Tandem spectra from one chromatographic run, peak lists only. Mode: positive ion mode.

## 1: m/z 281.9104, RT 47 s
mz = 263.903,227.069,227.886,222.079,133.083,119.002,280.160,242.887,193.035,245.891,265.904,239.150,281.908
height = 100,28,26,23,20,20,20,20,19,16,13,12,12

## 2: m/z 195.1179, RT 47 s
mz = 195.122,176.979,133.085,135.043,177.070,151.097,177.113,137.038,179.060,121.023,140.960
height = 100,49,18,14,10,8,8,6,6,5,5

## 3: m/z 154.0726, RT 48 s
mz = 154.073,133.017,105.038,96.037,134.061,114.039,125.051,119.091
height = 100,32,23,19,17,16,16,12

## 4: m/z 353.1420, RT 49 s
mz = 237.064,219.054,307.140,307.103,209.067,191.058,238.066,333.025,171.033,308.144,220.061,351.209,189.039,324.080,218.858,317.004,112.995,133.019,151.029,315.876,267.114,113.998
height = 100,53,50,28,21,18,16,9,8,8,6,5,4,4,4,4,3,3,3,3,3,3

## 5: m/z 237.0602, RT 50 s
mz = 237.064,219.054,209.070,191.058,133.017,151.030,169.038,133.090,131.979,151.008,221.132,112.988,107.070,130.999,219.104,189.037,173.046,220.061,210.073,115.007,221.975
height = 100,49,16,12,6,4,4,3,3,3,3,3,2,2,2,2,2,2,2,2,1

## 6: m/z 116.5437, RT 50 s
mz = 116.547,116.068
height = 100,57

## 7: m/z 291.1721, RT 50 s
mz = 157.082,158.086
height = 100,11

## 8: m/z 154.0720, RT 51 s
mz = 154.074,105.040,151.027,133.018,125.053,96.032,112.996,115.003,133.985,96.995,134.062,87.024,134.943,144.021,117.010
height = 100,13,10,9,8,8,8,7,7,7,6,6,5,1,1

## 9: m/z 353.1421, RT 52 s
mz = 237.064,219.053,307.140,191.058,209.067,238.067,353.144,220.058,308.146,207.055,255.044,173.049,307.100,157.086,210.073,305.132,151.029,209.108,234.948,239.053,149.014,215.013
height = 100,89,53,25,16,9,9,7,5,4,4,4,4,3,3,3,3,3,3,3,3,2

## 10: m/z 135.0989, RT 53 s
mz = 117.089,135.103,104.033,113.965,123.044
height = 100,35,28,23,23

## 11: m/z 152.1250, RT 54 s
mz = 135.100,117.092,125.005,135.138,106.994,132.042,125.053,136.104,133.038,118.092
height = 100,20,9,6,6,6,5,5,4,4

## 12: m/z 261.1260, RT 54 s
mz = 237.063,207.048,219.053,194.105,227.117,157.031,112.991,182.090,239.968,220.055,173.048
height = 100,82,80,55,49,44,40,34,24,23,17

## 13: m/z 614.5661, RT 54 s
mz = 547.532,548.036,307.141,385.010,191.058,157.069,239.898,321.163,285.272,577.973,308.150,311.133,306.352,522.149,317.950,321.920,548.526,345.005,453.026,611.273,346.912,420.767
height = 100,58,57,34,27,27,26,26,25,25,24,21,21,21,21,21,18,17,15,14,14,13

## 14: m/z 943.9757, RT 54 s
mz = 776.821,738.671,688.161,722.237,825.992,793.911,749.764,699.482,744.876,941.474,591.737,686.154,501.269
height = 100,99,98,96,78,74,64,61,60,54,50,25,18

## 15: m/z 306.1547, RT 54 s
mz = 219.211,173.054,219.128,175.079,288.160,132.100,176.062,193.052,181.033,287.153,191.055
height = 100,87,77,74,65,52,51,50,36,11,10

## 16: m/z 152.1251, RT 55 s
mz = 135.101,117.090,117.107,118.092,132.996,132.040,136.110,133.010,135.000
height = 100,34,8,7,6,5,4,4,4

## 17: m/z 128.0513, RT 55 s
mz = 114.041,96.032,105.036,111.044,115.011
height = 100,60,34,30,21

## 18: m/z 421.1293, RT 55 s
mz = 305.051,241.041,421.132,157.084,229.070,193.049,191.060,211.064,203.872,182.990,306.066,173.051,307.130,307.106,217.106,350.893,287.043,247.094,285.957,306.039,171.027,209.082
height = 100,74,46,30,30,28,26,24,23,22,19,19,18,17,17,17,16,16,15,14,13,12

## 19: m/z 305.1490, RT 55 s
mz = 211.059,303.111,260.165,111.114,221.998,161.060,175.071,199.999,186.088,202.109,209.074,197.946
height = 100,81,69,68,66,59,52,46,36,36,35,12

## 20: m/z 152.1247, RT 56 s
mz = 135.101,117.089,125.004,152.122,87.025,136.110,105.040,125.960,136.073,106.995,110.061,125.055,133.015,134.983
height = 100,55,11,10,8,8,7,6,5,5,4,4,4,3

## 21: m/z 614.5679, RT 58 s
mz = 307.138,154.075,459.885,341.933,115.113,569.017,548.051,173.047,556.548,387.989,482.896,435.831,161.999,325.147,446.854,451.964,559.579,209.064,429.969,547.516
height = 100,57,49,39,34,34,31,30,27,26,26,24,24,23,23,22,15,11,10,8

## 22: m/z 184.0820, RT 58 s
mz = 154.075,177.979,107.955,97.969,174.985,131.972,167.011,132.128,106.080,130.959
height = 100,47,35,34,30,27,23,8,7,4

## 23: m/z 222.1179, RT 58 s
mz = 154.074,191.057,125.053,156.074,145.000,195.128,155.070,139.960,195.103,165.037,117.089,153.002,123.046,193.032
height = 100,16,16,10,9,8,8,8,7,7,5,5,5,2

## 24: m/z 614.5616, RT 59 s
mz = 547.532,154.073,458.264,187.041,392.951,480.427,451.064,548.038,315.843,189.045,191.052,443.040,391.089,459.102,454.173,551.642,381.180,588.027,457.860
height = 100,96,27,24,18,18,17,16,15,15,13,11,10,9,6,6,5,5,3

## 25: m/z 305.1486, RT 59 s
mz = 199.929,155.099,157.086,186.107,229.074,101.094,210.068,173.043,257.047,108.067,171.063,285.172,211.064,260.965,285.007,189.044
height = 100,84,69,68,62,58,58,55,55,48,44,40,37,36,30,19

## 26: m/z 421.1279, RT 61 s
mz = 305.051,287.041,211.066,259.040,193.054,307.091,328.115,335.206,376.704,197.007,287.076,212.065,328.057,230.084,260.044,290.085,173.046,157.083,307.153,209.061,311.008,191.056
height = 100,45,40,19,16,14,13,11,10,10,9,9,9,9,8,8,8,8,8,8,8,8

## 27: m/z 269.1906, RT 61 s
mz = 135.101,234.954,145.087,245.100,250.947,227.038,251.112,229.236,176.125,202.042,163.095,153.161,117.086,252.954
height = 100,30,13,12,12,11,11,10,10,10,9,8,7,7

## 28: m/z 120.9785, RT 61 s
mz = 102.969,84.959,97.028
height = 100,89,18

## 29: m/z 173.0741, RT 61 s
mz = 154.073,173.077,114.040,105.035,133.008,125.056,134.061,154.956,87.024,157.073
height = 100,65,8,8,8,8,7,6,6,4

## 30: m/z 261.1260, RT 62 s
mz = 219.053,237.060,191.064,239.063,115.008,133.016,207.047,234.948,227.075,209.066,156.977,157.079,159.816
height = 100,66,52,29,24,19,17,14,14,13,12,10,4

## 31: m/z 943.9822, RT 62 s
mz = 943.996,373.968,711.373,777.292,776.853,669.842,799.836,692.820,734.671,331.688,844.936
height = 100,20,20,20,14,11,10,5,5,4,4

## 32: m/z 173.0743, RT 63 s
mz = 173.078,156.967,154.056,134.056,133.978,157.047,155.990,97.064,155.107,109.099,154.086
height = 100,22,21,20,20,14,12,10,10,9,5

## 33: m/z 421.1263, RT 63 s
mz = 305.050,421.131,241.039,307.143,191.058,209.067,211.061,287.043,193.043,288.040,157.087,173.047,394.973,307.052,192.060,229.036,242.045,306.061,333.185,308.906,289.070,391.236
height = 100,30,26,25,22,20,18,18,15,12,11,10,9,8,8,8,8,7,7,7,5,5

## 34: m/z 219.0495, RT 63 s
mz = 219.052,209.069,154.076,191.058,133.016,207.054,154.058,176.131,98.972,173.050,125.050,131.000,169.038,151.039,115.005,189.043,193.170,203.038
height = 100,75,34,25,25,22,12,11,10,10,10,10,9,8,7,5,3,2

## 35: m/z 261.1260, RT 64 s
mz = 158.120,241.004,176.049,189.043,237.065,196.932,259.051,173.061
height = 100,100,86,84,56,54,38,17

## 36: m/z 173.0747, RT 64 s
mz = 173.077,125.052,105.048,142.986,156.974,155.973,133.976,152.017,144.964,154.981
height = 100,15,15,10,9,9,9,8,7,2

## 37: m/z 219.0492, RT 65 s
mz = 209.064,191.062,189.042,169.039,115.005,151.025,154.054,112.989,209.123,199.987,207.053,217.106,200.042,210.086
height = 100,64,57,42,37,36,35,31,31,29,26,26,23,15

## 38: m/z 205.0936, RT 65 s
mz = 188.070,146.059,205.097,189.072,159.087,118.060,116.951,186.067,147.072,170.052,160.092,186.969,194.983,144.077,179.973
height = 100,30,22,9,5,5,5,5,5,5,4,4,3,3,2

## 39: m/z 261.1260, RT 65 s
mz = 237.070,191.051,241.002,189.043,161.126,220.995,259.044,241.917
height = 100,82,77,60,59,45,37,35

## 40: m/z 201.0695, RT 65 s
mz = 201.072,184.967,165.092,176.963
height = 100,17,7,3

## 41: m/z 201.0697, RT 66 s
mz = 201.073,141.056,184.979,183.184,182.996,178.106,160.112,97.992,141.957,109.063,199.058,103.011
height = 100,22,19,17,16,16,16,13,13,11,10,3

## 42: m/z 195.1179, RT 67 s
mz = 133.084,195.119,176.980,158.969,176.953,151.028,139.959,89.060,177.071,179.094,137.041,176.929,179.060
height = 100,69,64,59,54,52,47,45,45,36,34,33,27

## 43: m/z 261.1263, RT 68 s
mz = 261.128,237.065,194.126,239.064,115.006,195.052,242.154,258.135
height = 100,27,8,7,6,6,6,1

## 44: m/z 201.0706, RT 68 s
mz = 201.073,184.965,178.973,157.086,183.984,191.056,159.964,177.945,171.010
height = 100,27,7,6,6,6,5,4,1

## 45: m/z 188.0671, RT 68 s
mz = 188.069,170.961,143.992,152.961,146.058,123.082,125.984,116.056,118.066,117.116,159.204
height = 100,50,25,25,22,20,14,13,13,5,4

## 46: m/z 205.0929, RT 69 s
mz = 188.071,205.095,146.059,189.072,170.063,162.073,144.081,147.064,163.962,132.077,171.074,190.075,187.091,99.043,152.952,133.084,145.952
height = 100,46,19,19,5,5,4,4,3,3,3,3,3,2,2,2,2

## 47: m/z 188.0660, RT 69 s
mz = 188.068,115.054,179.943,164.039,147.069,170.062,152.951,144.082,180.013,182.171
height = 100,21,21,20,15,14,13,6,5,3

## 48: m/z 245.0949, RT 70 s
mz = 151.021,200.979,192.940
height = 100,82,60

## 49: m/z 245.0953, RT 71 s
mz = 245.098,167.107,179.141,221.041,183.016,154.900,181.937
height = 100,18,17,14,13,11,4

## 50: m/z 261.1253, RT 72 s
mz = 237.065,238.065,251.126,219.059,209.068,237.022,98.094,239.813
height = 100,29,28,23,20,20,19,9

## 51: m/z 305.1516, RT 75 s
mz = 305.153,211.053,212.920,229.071,217.072,193.054,260.994,285.287
height = 100,30,25,24,20,19,18,16

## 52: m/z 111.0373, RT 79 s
mz = 99.530,98.510,108.540,90.523,88.025,92.982
height = 100,35,28,23,6,4

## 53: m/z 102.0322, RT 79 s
mz = 88.023,84.959,97.027,84.975
height = 100,52,33,8

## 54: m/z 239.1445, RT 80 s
mz = 133.089,89.059,212.958,187.153,204.955,189.045,223.108
height = 100,54,52,45,43,30,29

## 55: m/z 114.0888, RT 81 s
mz = 114.090,113.963,114.056
height = 100,17,12

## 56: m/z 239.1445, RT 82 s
mz = 239.148,133.083,89.059,177.115,192.998,231.924,196.131,195.120,193.067,141.955,220.055,135.005,207.065
height = 100,79,47,20,13,13,11,10,8,8,7,7,7

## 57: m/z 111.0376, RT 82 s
mz = 99.530,88.023,108.536,97.523,98.513,74.988,99.254,98.728
height = 100,65,46,38,22,18,12,8

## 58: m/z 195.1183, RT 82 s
mz = 176.978,179.094,84.958,177.115,158.964,175.966,89.974
height = 100,24,23,17,16,15,6

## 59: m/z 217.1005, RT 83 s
mz = 217.104,174.972,157.080,190.919,168.106,209.069,133.013,107.089,174.103,158.052,167.027,189.046,206.991,180.944,157.808,155.080
height = 100,10,8,7,6,5,5,4,4,4,4,3,3,1,1,1

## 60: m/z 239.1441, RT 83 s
mz = 239.148,133.086,175.097,177.110,178.114,221.061,89.056,220.055,237.064,170.040,134.085,185.074,151.097,221.135
height = 100,50,13,10,10,8,8,7,7,6,6,6,6,4

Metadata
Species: Homo sapiens
Acquired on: maXis
Study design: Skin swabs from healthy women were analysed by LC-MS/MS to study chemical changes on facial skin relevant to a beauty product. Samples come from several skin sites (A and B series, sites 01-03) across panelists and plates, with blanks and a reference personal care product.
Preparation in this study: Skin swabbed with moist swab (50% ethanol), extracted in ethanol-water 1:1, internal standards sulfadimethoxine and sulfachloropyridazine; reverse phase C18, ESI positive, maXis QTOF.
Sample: extract: ethanol-water 1:1; material: facial skin swab; clinical group: healthy; method: C18 reverse phase, ESI positive, maXis
Title: Shiseido skin samples
